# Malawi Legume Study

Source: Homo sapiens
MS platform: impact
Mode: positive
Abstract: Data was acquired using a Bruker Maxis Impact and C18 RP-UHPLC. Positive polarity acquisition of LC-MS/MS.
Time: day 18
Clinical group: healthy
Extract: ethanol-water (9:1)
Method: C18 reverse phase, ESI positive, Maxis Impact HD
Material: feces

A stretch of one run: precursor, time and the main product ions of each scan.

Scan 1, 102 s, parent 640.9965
[640.995,97]; [622.030,32]; [602.018,100]; [597.734,34]; [583.003,41]; [572.204,35]; [539.946,51]; [530.004,41]; [527.945,34]; [525.011,32]; [495.140,28]; [491.117,37]; [487.030,31]; [435.187,31]; [429.851,40]; [428.825,54]; [424.984,28]; [415.922,31]; [399.940,26]; [391.924,56]; [374.824,38]; [358.819,28]; [358.722,34]; [339.898,35]; [323.175,40]; [297.111,37]; [242.879,28]; [91.037,34]

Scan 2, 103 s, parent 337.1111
[334.994,75]; [331.224,58]; [292.986,94]; [289.123,44]; [283.031,69]; [278.193,61]; [233.040,69]; [231.066,58]; [224.067,72]; [221.886,100]; [207.127,67]; [207.093,64]; [206.116,83]; [196.993,69]; [184.000,64]; [176.924,72]; [166.003,67]; [132.103,92]; [130.080,67]; [112.088,72]; [103.046,81]; [100.076,83]

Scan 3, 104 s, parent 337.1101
[337.107,100]; [335.101,2]; [320.199,3]; [317.094,3]; [314.922,3]; [300.903,2]; [300.015,3]; [289.924,4]; [287.905,3]; [285.092,2]; [282.022,3]; [246.999,4]; [219.018,2]; [210.916,2]; [207.124,3]; [206.119,4]; [199.062,3]; [183.079,3]; [173.020,2]; [170.072,3]; [166.058,2]; [159.004,3]; [137.058,3]; [107.089,3]; [86.097,3]

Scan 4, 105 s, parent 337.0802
[327.912,100]; [319.188,82]; [315.163,86]; [304.166,86]; [296.914,64]; [293.723,100]; [288.863,82]; [272.085,68]; [270.988,93]; [264.128,96]; [264.015,64]; [237.161,100]; [228.065,96]; [216.962,75]; [210.197,57]; [207.117,79]; [200.890,86]; [191.996,61]; [188.178,68]; [180.895,89]; [172.031,79]; [171.152,96]; [139.999,86]; [99.043,57]

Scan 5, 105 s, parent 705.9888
[705.985,22]; [651.293,6]; [646.014,13]; [645.008,22]; [644.014,100]; [643.511,6]; [637.119,7]; [623.024,7]; [609.253,8]; [609.102,6]; [603.007,6]; [602.019,11]; [601.897,7]; [582.015,10]; [552.292,6]; [525.839,8]; [519.406,6]; [478.182,7]; [453.967,8]; [438.506,7]; [400.323,10]; [397.235,6]; [353.955,6]; [336.944,10]; [324.154,6]; [310.993,6]; [288.935,7]; [140.062,6]

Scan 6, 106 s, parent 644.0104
[644.009,100]; [640.999,10]; [602.022,6]; [586.358,2]; [582.005,2]; [580.048,2]; [551.227,2]; [545.504,1]; [542.000,2]; [530.606,2]; [522.132,2]; [499.076,2]; [481.521,2]; [473.110,1]; [472.005,2]; [470.003,2]; [441.838,1]; [416.698,2]; [413.335,2]; [368.306,2]; [351.959,2]; [347.685,2]; [317.016,1]; [305.166,2]; [269.970,1]; [259.878,1]; [183.018,2]; [129.942,2]

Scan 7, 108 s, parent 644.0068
[644.014,100]; [641.002,12]; [637.965,2]; [609.295,2]; [602.019,7]; [601.167,2]; [599.953,2]; [570.443,2]; [550.372,2]; [538.018,2]; [526.970,2]; [515.901,4]; [513.219,3]; [489.995,2]; [475.691,2]; [469.528,2]; [461.490,2]; [458.224,2]; [458.040,2]; [451.533,3]; [451.033,2]; [424.918,2]; [417.984,2]; [415.908,2]; [397.298,2]; [346.951,2]; [282.874,2]; [178.881,2]

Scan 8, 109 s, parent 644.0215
[644.013,100]; [642.264,2]; [641.505,2]; [641.007,15]; [619.114,1]; [603.700,1]; [602.033,6]; [581.821,2]; [580.378,1]; [542.012,2]; [537.624,1]; [534.057,1]; [509.091,2]; [502.054,2]; [492.411,1]; [490.926,2]; [424.017,2]; [423.006,2]; [421.475,2]; [416.912,3]; [376.937,1]; [351.971,1]; [332.960,1]; [257.120,1]; [254.074,1]; [191.956,1]; [174.991,1]; [159.066,2]

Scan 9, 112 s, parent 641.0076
[641.009,100]; [638.352,9]; [622.025,26]; [602.022,23]; [601.971,13]; [578.782,9]; [564.983,13]; [548.083,9]; [540.963,10]; [540.894,9]; [539.137,11]; [517.270,13]; [517.199,14]; [514.674,8]; [501.040,9]; [479.368,14]; [477.901,13]; [455.974,21]; [439.969,9]; [433.995,12]; [375.094,10]; [373.953,9]; [373.097,10]; [335.187,9]; [318.063,10]; [317.053,11]; [185.955,10]; [170.967,9]

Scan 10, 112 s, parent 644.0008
[641.008,100]; [613.782,28]; [602.033,49]; [595.748,37]; [582.036,40]; [582.006,39]; [579.937,27]; [555.953,25]; [553.762,34]; [540.988,24]; [535.951,24]; [528.175,30]; [524.005,28]; [518.046,24]; [517.998,25]; [498.499,29]; [487.668,26]; [484.078,27]; [477.474,42]; [403.425,33]; [378.145,42]; [372.896,34]; [345.027,60]; [332.140,31]; [324.896,28]; [291.943,31]; [272.000,25]; [264.937,28]

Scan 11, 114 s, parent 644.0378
[641.973,9]; [641.511,33]; [641.006,100]; [603.022,10]; [602.017,44]; [601.966,9]; [596.945,8]; [594.474,14]; [588.109,9]; [588.012,9]; [577.079,8]; [517.997,9]; [488.952,9]; [482.878,9]; [471.484,9]; [467.941,9]; [465.120,10]; [424.961,9]; [371.968,11]; [365.093,8]; [349.970,9]; [347.792,8]; [310.999,9]; [303.194,8]; [286.936,9]; [284.906,11]; [261.001,10]; [209.971,9]

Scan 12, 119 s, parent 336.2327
[336.228,100]; [331.840,7]; [331.230,4]; [326.894,8]; [320.211,7]; [319.206,34]; [317.073,4]; [310.983,6]; [309.137,5]; [308.078,5]; [296.202,5]; [293.882,6]; [283.050,4]; [275.234,5]; [269.053,8]; [263.021,5]; [253.037,5]; [242.991,7]; [238.000,7]; [207.121,17]; [206.119,27]; [195.118,6]; [192.868,9]; [181.845,6]; [174.113,8]; [144.114,6]; [103.063,6]; [84.084,13]

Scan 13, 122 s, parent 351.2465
[351.249,27]; [349.011,7]; [334.177,5]; [334.115,4]; [332.220,4]; [328.768,8]; [322.150,6]; [306.103,4]; [304.188,4]; [303.189,8]; [298.676,6]; [283.035,5]; [264.832,4]; [250.992,7]; [232.921,6]; [227.179,5]; [223.975,6]; [219.012,5]; [207.120,13]; [207.081,6]; [206.116,100]; [200.043,5]; [171.120,4]; [164.997,7]; [156.965,6]; [147.067,5]; [115.041,8]; [107.051,5]

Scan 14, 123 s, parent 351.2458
[351.247,38]; [349.016,9]; [348.004,6]; [346.876,5]; [333.065,6]; [327.992,6]; [319.985,5]; [317.949,6]; [282.999,11]; [276.987,7]; [270.989,7]; [267.942,5]; [263.057,6]; [259.115,10]; [210.023,7]; [208.120,6]; [207.116,17]; [206.119,100]; [201.259,5]; [185.092,6]; [161.059,6]; [157.139,6]; [155.084,5]; [133.102,6]; [129.107,5]; [120.042,7]; [115.153,8]; [87.042,6]

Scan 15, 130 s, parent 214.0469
[214.047,100]; [203.936,5]; [185.022,5]; [181.077,7]; [167.020,5]; [166.073,5]; [157.063,7]; [149.135,7]; [149.058,6]; [132.904,6]; [128.984,6]; [125.984,8]; [112.088,5]; [100.869,8]; [84.957,19]

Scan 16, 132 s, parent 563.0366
[532.566,6]; [525.483,5]; [525.219,5]; [482.014,6]; [476.025,5]; [435.999,5]; [414.996,7]; [363.011,9]; [346.924,4]; [341.158,5]; [337.110,5]; [316.103,7]; [312.077,6]; [312.026,6]; [311.027,14]; [301.898,4]; [295.011,19]; [294.016,15]; [293.013,100]; [292.976,12]; [286.028,5]; [271.028,4]; [253.037,4]; [248.043,4]; [225.939,7]; [216.757,5]; [202.117,5]; [170.047,4]

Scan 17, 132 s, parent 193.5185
[191.011,8]; [189.995,9]; [182.037,4]; [182.000,8]; [174.059,14]; [173.021,6]; [170.997,12]; [170.972,6]; [156.003,6]; [154.024,6]; [150.030,6]; [147.063,30]; [146.061,100]; [135.046,32]; [134.940,7]; [132.039,8]; [129.054,7]; [128.046,12]; [110.976,6]; [80.949,6]

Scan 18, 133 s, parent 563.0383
[560.863,5]; [540.247,5]; [511.461,4]; [501.091,5]; [475.021,6]; [459.154,5]; [454.890,4]; [434.774,3]; [409.021,4]; [363.014,8]; [351.083,5]; [344.973,6]; [338.098,3]; [313.021,7]; [311.028,10]; [309.002,4]; [295.000,13]; [294.016,12]; [293.014,100]; [275.972,8]; [275.077,4]; [272.034,6]; [219.018,3]; [191.027,4]; [189.085,4]; [172.073,4]; [167.981,4]; [140.068,3]

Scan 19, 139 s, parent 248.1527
[248.154,89]; [240.141,10]; [230.206,7]; [229.204,40]; [227.146,7]; [227.105,3]; [226.097,20]; [225.091,100]; [213.089,3]; [212.177,4]; [211.082,2]; [210.070,3]; [203.221,5]; [179.088,2]; [166.104,2]; [156.124,3]; [155.117,42]; [154.076,2]; [131.052,5]; [129.137,6]; [120.055,6]; [119.049,6]; [115.105,2]; [113.070,6]; [112.112,7]; [107.048,5]; [91.055,4]; [84.080,5]

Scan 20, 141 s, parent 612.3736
[612.372,15]; [557.070,7]; [544.501,7]; [521.480,12]; [509.090,7]; [497.041,9]; [496.281,11]; [495.304,16]; [474.899,8]; [469.114,7]; [444.938,7]; [431.440,8]; [423.782,9]; [406.063,10]; [403.192,7]; [397.050,11]; [377.149,7]; [366.192,7]; [320.094,7]; [317.029,7]; [284.062,8]; [266.952,7]; [254.137,7]; [225.087,15]; [183.148,11]; [134.073,7]; [119.089,13]; [118.086,100]

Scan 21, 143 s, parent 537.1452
[465.133,6]; [451.130,5]; [422.712,5]; [407.108,6]; [400.410,8]; [390.093,20]; [389.088,100]; [385.069,6]; [379.917,5]; [372.081,20]; [371.082,66]; [369.100,5]; [363.025,5]; [357.027,5]; [343.136,5]; [343.079,5]; [293.133,5]; [289.042,5]; [288.049,11]; [259.047,34]; [242.043,9]; [241.037,97]; [224.035,11]; [223.060,6]; [223.028,78]; [221.016,5]; [205.019,66]; [187.004,8]

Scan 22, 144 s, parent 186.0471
[183.033,10]; [179.033,8]; [177.027,8]; [175.006,8]; [169.018,14]; [163.117,6]; [149.059,41]; [145.957,15]; [145.927,10]; [145.051,6]; [141.124,11]; [134.977,12]; [121.065,100]; [118.978,10]; [112.074,11]; [107.049,27]; [95.040,13]

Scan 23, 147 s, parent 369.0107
[359.241,38]; [351.149,46]; [351.017,58]; [348.024,34]; [343.964,39]; [343.799,51]; [337.355,39]; [331.080,38]; [329.028,34]; [292.961,73]; [279.231,38]; [258.114,61]; [252.989,35]; [247.012,61]; [243.218,30]; [241.037,54]; [240.056,35]; [238.054,39]; [229.932,46]; [177.057,54]; [177.019,41]; [172.984,37]; [170.996,48]; [157.000,30]; [144.071,35]; [124.075,30]; [81.072,100]

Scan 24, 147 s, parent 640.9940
[623.046,53]; [602.766,43]; [602.016,100]; [591.142,58]; [542.265,42]; [541.958,40]; [541.069,38]; [527.235,45]; [503.897,58]; [472.195,40]; [456.674,40]; [456.542,42]; [455.094,40]; [425.977,40]; [422.831,40]; [413.008,43]; [412.899,60]; [337.031,50]; [333.253,40]; [328.124,38]; [318.202,57]; [311.160,43]; [307.083,53]; [285.956,38]; [280.981,38]; [244.937,57]; [220.094,37]; [165.056,53]

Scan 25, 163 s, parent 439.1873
[439.191,100]; [437.222,5]; [433.194,6]; [422.158,35]; [395.168,5]; [393.213,7]; [388.188,5]; [382.079,6]; [370.659,5]; [349.148,5]; [325.108,6]; [324.095,9]; [323.093,19]; [315.141,10]; [309.117,6]; [298.110,14]; [282.135,5]; [281.087,4]; [280.200,5]; [263.072,10]; [235.071,6]; [231.078,5]; [202.062,5]; [201.055,27]; [134.995,7]; [129.054,5]; [110.098,7]; [89.059,4]

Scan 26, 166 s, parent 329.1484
[329.144,100]; [323.848,8]; [311.096,5]; [307.917,6]; [299.084,6]; [295.190,4]; [292.910,8]; [286.037,7]; [271.067,6]; [270.286,9]; [258.115,5]; [257.032,7]; [256.976,6]; [255.068,5]; [212.086,7]; [209.117,6]; [196.966,6]; [182.956,5]; [182.004,6]; [181.080,6]; [151.036,5]; [149.059,17]; [132.044,5]; [129.103,6]; [121.079,5]; [81.068,5]

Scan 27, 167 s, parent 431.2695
[431.268,100]; [424.341,8]; [417.481,10]; [409.073,8]; [387.239,13]; [367.093,9]; [358.915,9]; [357.774,9]; [351.653,10]; [335.102,11]; [307.192,12]; [296.196,13]; [294.109,8]; [291.051,16]; [289.954,11]; [278.121,8]; [270.120,8]; [259.918,11]; [216.123,8]; [202.090,11]; [201.062,8]; [180.100,10]; [180.013,13]; [150.093,9]; [147.092,8]; [123.080,8]; [110.024,9]; [98.083,9]

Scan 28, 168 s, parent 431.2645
[431.267,100]; [429.237,5]; [429.152,5]; [408.473,7]; [391.182,6]; [377.021,6]; [373.220,5]; [367.897,6]; [360.260,5]; [331.122,5]; [308.195,10]; [307.187,24]; [304.101,6]; [300.058,9]; [292.957,5]; [262.200,7]; [255.048,5]; [248.157,5]; [229.153,5]; [218.050,6]; [204.163,5]; [202.973,7]; [194.112,5]; [183.039,5]; [166.070,5]; [141.063,5]; [133.031,5]; [127.108,5]

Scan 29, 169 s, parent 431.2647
[431.266,100]; [390.986,10]; [372.660,11]; [372.003,10]; [370.059,10]; [369.108,11]; [364.950,14]; [334.115,10]; [332.984,9]; [314.205,16]; [309.160,12]; [308.199,9]; [307.190,43]; [298.097,9]; [268.077,13]; [262.165,9]; [229.153,11]; [221.127,9]; [195.116,11]; [193.035,9]; [181.048,10]; [176.131,12]; [168.098,9]; [136.075,9]; [127.148,10]; [124.083,8]; [88.044,11]; [86.094,11]

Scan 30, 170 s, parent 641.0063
[641.013,100]; [638.675,17]; [638.612,15]; [638.549,17]; [602.023,73]; [584.915,15]; [582.122,17]; [569.190,17]; [556.036,22]; [527.555,23]; [498.979,15]; [489.493,22]; [481.152,16]; [474.964,19]; [462.831,15]; [461.139,15]; [458.021,17]; [438.834,31]; [421.068,21]; [361.054,19]; [356.958,21]; [312.899,15]; [309.956,28]; [275.084,15]; [263.139,16]; [233.986,15]; [199.068,17]; [180.069,15]

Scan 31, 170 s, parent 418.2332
[418.230,74]; [413.980,6]; [403.113,7]; [395.089,6]; [370.929,9]; [357.061,6]; [337.175,6]; [326.039,10]; [321.381,7]; [315.192,7]; [300.048,6]; [295.179,6]; [294.157,100]; [293.149,12]; [282.098,7]; [275.129,6]; [249.156,7]; [248.145,6]; [246.288,6]; [233.070,7]; [233.024,7]; [208.176,7]; [194.104,9]; [194.037,6]; [193.096,18]; [186.008,8]; [177.054,6]; [162.990,7]

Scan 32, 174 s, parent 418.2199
[400.249,4]; [394.142,5]; [351.021,5]; [296.166,4]; [295.159,20]; [294.159,100]; [294.077,4]; [293.151,19]; [291.169,4]; [288.847,4]; [283.149,4]; [277.151,5]; [275.137,4]; [258.110,4]; [248.150,5]; [243.937,4]; [237.101,4]; [229.130,4]; [207.121,8]; [193.094,4]; [192.101,4]; [180.095,4]; [166.090,5]; [162.093,4]; [148.101,4]; [119.086,4]; [86.095,5]; [84.962,4]

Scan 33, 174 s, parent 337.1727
[335.238,15]; [331.218,31]; [322.041,14]; [320.119,31]; [292.899,13]; [288.132,16]; [285.191,17]; [281.028,15]; [278.314,13]; [274.108,13]; [245.010,13]; [242.917,16]; [232.094,17]; [232.008,16]; [221.020,14]; [220.036,15]; [216.001,17]; [213.077,15]; [207.059,14]; [204.977,14]; [182.081,89]; [164.072,100]; [136.078,32]; [126.088,16]; [124.079,23]; [123.078,17]; [111.080,15]; [91.049,13]

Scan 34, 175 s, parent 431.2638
[431.264,100]; [429.249,7]; [424.868,6]; [401.889,5]; [392.185,5]; [390.026,6]; [385.102,6]; [381.083,5]; [359.100,6]; [351.006,5]; [322.094,5]; [307.187,29]; [306.178,6]; [268.106,5]; [265.948,5]; [261.054,5]; [234.131,7]; [231.173,5]; [228.128,6]; [203.157,9]; [189.134,6]; [150.107,5]; [149.112,7]; [149.058,8]; [116.073,7]; [115.072,5]; [91.049,5]; [86.095,5]

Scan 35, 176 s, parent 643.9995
[641.510,30]; [641.363,26]; [641.006,100]; [611.347,15]; [602.025,57]; [551.971,16]; [545.847,17]; [479.656,17]; [455.106,15]; [453.961,14]; [441.256,14]; [437.109,15]; [426.122,15]; [425.153,17]; [395.152,15]; [393.967,16]; [391.105,15]; [384.179,17]; [348.069,16]; [338.099,19]; [303.131,15]; [300.180,17]; [265.936,18]; [237.100,14]; [234.067,14]; [229.150,14]; [226.074,15]; [200.897,14]

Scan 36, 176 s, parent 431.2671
[431.268,100]; [429.084,12]; [387.064,10]; [368.905,8]; [361.718,10]; [354.922,11]; [339.991,10]; [324.177,10]; [312.913,9]; [307.187,30]; [298.675,9]; [298.170,9]; [285.187,15]; [261.141,12]; [255.193,8]; [249.159,9]; [243.086,13]; [225.185,11]; [215.134,9]; [195.120,11]; [194.102,10]; [193.098,10]; [190.111,10]; [177.135,10]; [169.083,9]; [159.024,11]; [133.066,11]; [103.125,9]

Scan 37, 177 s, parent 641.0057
[641.004,52]; [622.019,100]; [609.529,42]; [602.010,60]; [601.960,60]; [582.030,79]; [529.498,44]; [527.342,74]; [499.996,52]; [496.986,42]; [489.924,55]; [484.479,42]; [457.978,44]; [452.078,53]; [440.537,58]; [435.986,52]; [408.104,44]; [388.665,44]; [364.916,42]; [323.123,40]; [285.127,79]; [270.935,40]; [266.961,69]; [222.870,47]; [197.049,50]; [195.065,52]; [191.137,52]; [129.108,58]

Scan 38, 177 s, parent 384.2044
[384.205,59]; [365.979,8]; [359.021,8]; [331.213,7]; [330.667,7]; [305.048,11]; [303.185,7]; [298.003,8]; [284.047,7]; [261.136,16]; [260.127,100]; [259.115,25]; [227.094,8]; [226.105,8]; [217.093,11]; [204.031,7]; [202.124,7]; [201.111,10]; [196.096,8]; [194.073,10]; [192.132,7]; [189.100,8]; [187.112,8]; [172.951,8]; [157.078,12]; [154.061,7]; [118.089,7]; [78.896,8]

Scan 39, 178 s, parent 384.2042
[384.205,69]; [351.021,15]; [345.197,9]; [341.040,7]; [331.217,10]; [320.017,9]; [318.962,6]; [317.074,7]; [311.900,8]; [299.973,7]; [296.959,6]; [294.074,6]; [289.077,8]; [264.945,8]; [263.132,16]; [261.124,15]; [260.128,100]; [259.111,15]; [245.067,7]; [229.126,8]; [215.035,7]; [191.117,9]; [187.094,13]; [183.113,7]; [165.077,8]; [121.067,13]; [120.083,6]; [84.081,6]

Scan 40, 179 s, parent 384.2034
[384.203,100]; [378.700,10]; [376.183,11]; [375.031,10]; [374.081,13]; [341.024,10]; [330.147,9]; [316.270,18]; [315.834,9]; [292.086,9]; [290.933,9]; [288.925,11]; [270.987,11]; [261.124,16]; [260.123,52]; [251.081,9]; [225.092,11]; [217.124,10]; [199.142,9]; [189.023,9]; [184.086,9]; [177.051,9]; [162.012,16]; [160.963,10]; [157.082,9]; [140.071,9]; [137.058,10]; [119.087,9]

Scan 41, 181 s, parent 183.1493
[183.147,78]; [181.051,8]; [179.105,8]; [174.975,11]; [167.078,10]; [162.078,8]; [161.099,23]; [160.983,9]; [160.082,6]; [159.969,33]; [157.143,6]; [156.924,6]; [156.138,100]; [147.117,4]; [143.089,5]; [141.960,18]; [141.941,7]; [137.022,4]; [131.975,9]; [111.080,7]; [110.010,7]; [81.068,6]; [77.005,6]

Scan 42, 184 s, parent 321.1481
[305.122,29]; [304.115,72]; [303.132,33]; [301.191,11]; [301.071,9]; [294.835,9]; [285.128,18]; [275.138,13]; [258.121,32]; [257.128,100]; [257.104,18]; [257.077,9]; [242.060,11]; [230.024,12]; [229.139,26]; [202.089,11]; [198.970,9]; [197.968,9]; [190.102,9]; [186.133,11]; [183.094,9]; [166.087,20]; [165.115,10]; [160.140,11]; [144.985,9]; [142.064,9]; [140.068,11]; [122.057,9]

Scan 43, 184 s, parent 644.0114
[644.010,100]; [642.219,4]; [641.007,19]; [602.022,10]; [587.115,3]; [585.301,3]; [568.136,3]; [564.163,4]; [554.678,3]; [537.130,3]; [506.122,4]; [499.673,4]; [491.014,4]; [471.658,4]; [459.478,4]; [435.659,4]; [433.526,3]; [424.803,4]; [419.108,4]; [352.942,4]; [345.175,4]; [339.179,3]; [314.105,4]; [285.076,4]; [261.966,3]; [231.024,3]; [211.118,3]; [206.117,3]

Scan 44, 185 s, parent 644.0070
[644.004,100]; [641.345,13]; [641.007,12]; [620.726,12]; [611.725,8]; [607.046,9]; [602.019,15]; [586.085,8]; [544.328,8]; [507.968,9]; [497.585,9]; [477.543,8]; [433.288,8]; [413.358,10]; [411.133,8]; [397.152,8]; [393.151,11]; [376.172,8]; [351.004,8]; [349.113,8]; [329.037,9]; [316.947,8]; [278.036,11]; [245.065,9]; [240.906,10]; [235.040,8]; [170.995,9]; [136.073,8]

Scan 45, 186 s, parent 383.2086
[383.206,100]; [369.964,7]; [368.209,10]; [365.154,8]; [360.670,8]; [346.173,7]; [336.998,9]; [326.221,11]; [262.143,12]; [261.133,27]; [260.174,11]; [260.130,86]; [259.131,98]; [258.130,17]; [249.948,7]; [242.963,11]; [237.065,7]; [215.127,10]; [213.169,12]; [201.120,14]; [200.111,14]; [195.015,8]; [193.053,7]; [187.105,7]; [186.103,8]; [177.073,9]; [176.061,8]; [175.080,7]

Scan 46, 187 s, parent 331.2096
[331.210,100]; [329.214,8]; [329.182,6]; [329.151,5]; [326.969,8]; [317.162,6]; [316.095,7]; [301.975,8]; [274.861,5]; [272.142,8]; [267.700,11]; [263.060,12]; [259.075,12]; [257.149,10]; [233.073,7]; [228.112,7]; [225.035,8]; [221.233,9]; [208.098,6]; [200.077,8]; [187.028,6]; [153.000,7]; [149.060,45]; [147.119,7]; [132.079,9]; [129.069,7]; [121.067,7]; [85.085,8]

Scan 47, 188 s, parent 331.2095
[331.208,100]; [329.194,13]; [311.217,2]; [295.968,2]; [295.187,5]; [288.931,2]; [281.072,3]; [279.785,2]; [271.125,4]; [267.141,5]; [264.008,2]; [260.195,3]; [259.142,4]; [253.109,4]; [241.117,3]; [238.154,4]; [233.101,2]; [230.092,3]; [228.098,3]; [218.091,4]; [211.158,2]; [201.123,3]; [191.111,2]; [164.034,2]; [150.067,4]; [149.061,21]; [127.073,3]; [105.032,3]

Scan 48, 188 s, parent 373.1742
[373.173,100]; [371.238,7]; [371.168,6]; [371.029,6]; [350.010,20]; [349.002,10]; [348.710,8]; [348.006,8]; [345.393,6]; [338.928,8]; [331.374,9]; [311.689,9]; [310.826,7]; [299.983,12]; [289.052,12]; [289.007,9]; [280.020,9]; [269.096,6]; [259.172,7]; [230.121,8]; [229.077,11]; [215.025,7]; [206.040,9]; [204.070,7]; [197.005,7]; [180.049,9]; [138.066,6]; [104.055,7]

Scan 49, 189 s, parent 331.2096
[331.211,100]; [329.187,9]; [325.665,5]; [312.174,3]; [301.982,5]; [291.963,4]; [288.043,4]; [277.977,3]; [272.909,3]; [270.033,8]; [269.071,3]; [267.263,3]; [258.907,4]; [236.866,3]; [235.253,3]; [233.024,3]; [211.154,4]; [211.098,3]; [205.066,3]; [197.077,3]; [185.122,3]; [156.966,4]; [150.063,4]; [149.057,14]; [146.104,4]; [143.104,4]; [115.079,3]; [110.070,6]

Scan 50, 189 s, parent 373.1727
[373.173,100]; [360.047,9]; [360.011,11]; [348.039,9]; [346.995,9]; [337.085,8]; [334.985,10]; [329.185,10]; [328.146,8]; [291.204,11]; [280.977,9]; [271.938,12]; [269.940,8]; [254.924,9]; [245.133,8]; [227.922,8]; [223.093,7]; [221.060,7]; [206.055,10]; [206.041,12]; [204.986,9]; [204.065,22]; [198.163,8]; [196.983,9]; [167.024,9]; [164.114,8]; [138.044,10]; [124.077,13]

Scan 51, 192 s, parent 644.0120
[644.015,100]; [641.489,4]; [641.332,4]; [640.998,14]; [623.032,4]; [606.307,5]; [602.015,4]; [595.866,7]; [543.196,4]; [535.444,5]; [496.118,4]; [468.940,4]; [452.058,4]; [451.801,4]; [432.318,4]; [428.220,5]; [419.137,5]; [397.317,5]; [392.028,5]; [386.912,5]; [362.142,4]; [354.061,4]; [353.672,7]; [335.053,5]; [276.160,4]; [261.106,5]; [244.085,5]; [213.119,4]
